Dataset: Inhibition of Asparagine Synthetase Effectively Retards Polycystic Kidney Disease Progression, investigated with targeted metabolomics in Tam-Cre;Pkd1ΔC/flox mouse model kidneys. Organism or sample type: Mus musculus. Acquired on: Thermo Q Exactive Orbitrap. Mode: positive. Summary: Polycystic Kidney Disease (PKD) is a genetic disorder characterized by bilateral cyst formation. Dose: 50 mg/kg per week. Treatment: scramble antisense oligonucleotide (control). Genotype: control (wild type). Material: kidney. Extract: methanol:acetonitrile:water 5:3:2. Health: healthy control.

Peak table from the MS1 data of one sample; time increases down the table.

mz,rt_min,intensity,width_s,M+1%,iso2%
174.953,1.87,9.3e4,7,-,-
91.006,1.87,8.8e4,6,-,-
158.081,1.87,6.8e4,10,-,-
260.131,1.87,6.8e4,2,-,-
320.258,1.87,6.7e4,1,-,-
174.112,1.88,7.9e5,1,-,-
539.249,1.88,5.5e5,1,28,-
90.008,1.88,2.9e5,4,-,-
200.143,1.88,2.7e5,1,-,-
286.635,1.88,1.2e5,3,-,-
287.146,1.88,1.1e5,1,-,-
287.135,1.88,9.7e4,3,-,-
114.055,1.88,7.9e4,7,-,-
107.020,1.88,7.9e4,4,-,-
359.170,1.88,7.8e4,1,-,-
113.060,1.88,7.1e4,4,-,-
213.149,1.88,6.9e4,4,-,-
115.075,1.88,1.4e6,1,-,-
273.167,1.88,7.0e5,1,14,-
251.185,1.88,5.1e5,2,-,-
218.139,1.88,2.4e5,1,-,-
195.993,1.88,2.0e5,19,-,-
547.299,1.88,1.5e5,2,44,-
295.211,1.88,1.1e5,1,-,-
317.193,1.88,1.1e5,1,-,-
255.207,1.88,1.1e5,1,-,-
181.086,1.88,1.0e5,3,-,-
414.337,1.88,9.5e4,1,-,-
574.259,1.88,7.9e4,2,-,-
308.146,1.88,7.3e4,2,-,-
542.322,1.89,7.8e5,2,33,-
288.633,1.89,7.0e5,2,29,-
88.509,1.89,3.2e5,16,-,-
402.285,1.89,3.1e5,1,-,-
289.631,1.89,2.7e5,3,26,-
287.129,1.89,1.6e5,3,-,-
270.170,1.89,1.2e5,1,-,-
286.058,1.89,1.1e5,1,-,-
302.106,1.89,1.1e5,1,-,-
95.086,1.89,6.9e4,2,-,-
137.133,1.89,1.0e6,2,10,-
188.201,1.89,1.0e6,1,12,-
329.159,1.89,4.9e5,87,19,-
98.014,1.89,4.1e5,10,-,-
284.058,1.89,3.7e5,1,-,-
81.070,1.89,1.8e5,2,-,-
68.993,1.89,1.6e5,17,-,-
110.017,1.89,8.4e4,6,-,-
344.215,1.89,8.2e4,11,-,-
153.993,1.89,8.0e4,9,-,-
116.524,1.89,7.2e4,9,-,-
206.081,1.89,6.0e5,2,-,-
99.014,1.89,5.7e5,5,-,-
114.073,1.89,5.3e5,7,-,-
131.974,1.89,4.3e5,66,-,-
110.521,1.89,2.9e5,14,-,-
131.049,1.89,2.6e5,1,-,-
243.088,1.89,2.5e5,1,-,-
488.242,1.89,2.5e5,2,22,-
314.233,1.89,2.1e5,2,-,-
238.141,1.89,1.5e5,1,-,-
258.116,1.89,1.1e5,1,-,-
339.142,1.89,9.9e4,2,-,-
237.149,1.89,8.8e4,4,-,-
172.006,1.89,7.3e4,7,-,-
165.091,1.89,6.7e4,5,-,-
524.371,1.90,1.4e6,5,30,5
218.121,1.90,1.3e6,2,10,-
316.145,1.90,5.2e5,1,31,-
262.238,1.90,4.8e5,1,-,-
202.217,1.90,4.4e5,1,-,-
198.149,1.90,4.2e5,1,-,-
216.159,1.90,3.0e5,1,-,-
193.134,1.90,2.2e5,2,-,-
303.058,1.90,2.2e5,8,-,-
516.299,1.90,2.2e5,3,-,-
222.693,1.90,1.8e5,1,-,-
97.065,1.90,1.7e5,3,-,-
302.233,1.90,1.7e5,1,-,-
310.162,1.90,1.7e5,4,37,-
480.278,1.90,1.6e5,2,-,-
334.274,1.90,1.5e5,2,-,-
152.995,1.90,1.4e5,15,-,-
119.528,1.90,1.1e5,5,-,-
288.181,1.90,1.1e5,2,-,-
215.115,1.90,1.0e5,1,-,-
157.988,1.90,9.7e4,6,-,-
498.289,1.90,9.7e4,2,-,-
201.112,1.90,9.2e4,3,-,-
186.112,1.90,9.1e4,4,-,-
293.136,1.90,7.8e4,5,-,-
291.120,1.90,7.5e4,2,-,-
171.101,1.90,7.4e4,4,-,-
482.324,1.90,5.4e5,2,22,-
415.171,1.90,4.2e5,7,-,-
257.157,1.90,4.2e5,1,-,-
158.986,1.90,2.9e5,10,-,-
117.960,1.90,2.2e5,13,-,-
158.190,1.90,1.6e5,1,-,-
179.143,1.90,1.3e5,1,-,-
282.910,1.90,1.2e5,8,-,-
291.195,1.90,1.0e5,4,-,-
126.972,1.90,8.8e4,12,-,-
178.991,1.90,8.5e4,15,-,-
334.186,1.90,8.1e4,1,-,-
225.149,1.90,7.3e4,12,-,-
185.117,1.90,6.8e4,3,-,-
119.523,1.90,6.8e4,6,-,-
358.259,1.91,5.1e5,2,20,-
360.113,1.91,3.2e5,1,-,-
260.222,1.91,2.3e5,1,-,-
110.519,1.91,1.9e5,12,-,-
237.174,1.91,1.7e5,2,-,-
112.519,1.91,1.5e5,9,-,-
111.969,1.91,1.4e5,12,-,-
167.999,1.91,1.3e5,16,-,-
272.149,1.91,1.1e5,2,-,-
227.164,1.91,9.7e4,3,-,-
463.123,1.91,9.4e4,1,-,-
133.975,1.91,8.7e4,9,-,-
286.165,1.91,7.2e4,5,-,-
320.295,1.91,9.6e5,4,22,-
482.361,1.91,7.1e5,4,25,-
115.964,1.91,4.8e5,12,-,-
345.227,1.91,3.4e5,1,-,-
244.227,1.91,2.6e5,1,-,-
261.127,1.91,2.2e5,2,-,-
546.355,1.91,1.8e5,3,40,-
238.090,1.91,1.7e5,1,-,-
229.141,1.91,1.7e5,2,-,-
417.172,1.91,1.5e5,6,-,-
370.259,1.91,1.0e5,1,-,-
181.988,1.91,9.8e4,8,-,-
309.206,1.91,9.4e4,5,-,-
337.162,1.91,8.1e4,3,-,-
128.107,1.91,6.5e4,4,-,-
97.515,1.92,5.4e5,66,-,-
523.254,1.92,2.6e5,1,29,-
90.008,1.92,2.5e5,3,-,-
322.165,1.92,1.9e5,1,-,-
400.252,1.92,1.8e5,2,-,-
269.139,1.92,1.3e5,5,-,-
404.210,1.92,1.3e5,1,-,-
199.169,1.92,1.2e5,2,-,-
304.248,1.92,8.1e4,3,-,-
90.507,1.92,7.7e5,11,-,-
360.274,1.92,3.9e5,1,-,-
579.150,1.92,2.6e5,2,-,-
335.153,1.92,2.5e5,1,40,-
279.120,1.92,1.4e5,2,-,-
194.154,1.92,1.3e5,2,-,-
289.157,1.92,1.0e5,2,-,-
302.196,1.92,9.7e4,2,-,-
302.305,1.92,8.1e4,1,-,-
257.138,1.92,7.6e4,4,-,-
239.128,1.92,6.9e4,8,-,-
186.149,1.92,6.8e4,1,-,-
110.522,1.93,1.3e6,13,-,-
331.209,1.93,4.0e5,2,-,-
112.520,1.93,3.0e5,5,-,-
207.018,1.93,2.7e5,11,-,-
315.264,1.93,2.5e5,1,-,-
89.008,1.93,2.0e5,8,-,-
526.258,1.93,1.6e5,1,-,-
328.248,1.93,1.2e5,1,-,-
326.254,1.93,7.7e4,1,-,-
375.235,1.93,7.6e4,1,-,-
276.199,1.93,1.3e6,1,17,-
316.248,1.93,1.2e6,1,15,-
109.023,1.93,8.3e5,14,-,-
359.327,1.93,8.1e5,1,23,-
382.259,1.93,6.1e5,1,21,-
309.227,1.93,4.5e5,2,15,-
384.274,1.93,3.7e5,2,-,-
132.531,1.93,3.6e5,12,-,-
114.017,1.93,1.8e5,6,-,-
259.173,1.93,1.5e5,1,-,-
650.403,1.93,9.4e4,3,-,-
202.016,1.93,8.0e4,2,-,-
197.117,1.93,8.0e4,11,-,-
163.133,1.93,1.8e6,2,10,-
130.533,1.93,3.9e5,16,-,-
201.172,1.93,3.6e5,1,-,-
375.322,1.93,3.3e5,1,-,-
107.070,1.93,3.3e5,2,-,-
141.983,1.93,2.2e5,11,-,-
260.132,1.93,2.0e5,2,-,-
300.199,1.93,1.9e5,1,-,-
267.159,1.93,1.3e5,2,-,-
349.259,1.93,1.3e5,2,-,-
235.701,1.93,1.3e5,2,-,-
89.060,1.93,1.2e5,2,-,-
285.066,1.93,9.9e4,1,-,-
150.056,1.93,9.0e4,2,-,-
226.217,1.93,7.8e4,3,-,-
331.248,1.93,7.8e4,1,-,-
151.056,1.93,7.4e4,1,-,-
239.164,1.93,6.6e4,13,-,-
127.112,1.94,1.6e6,2,9,-
212.164,1.94,6.9e5,1,12,-
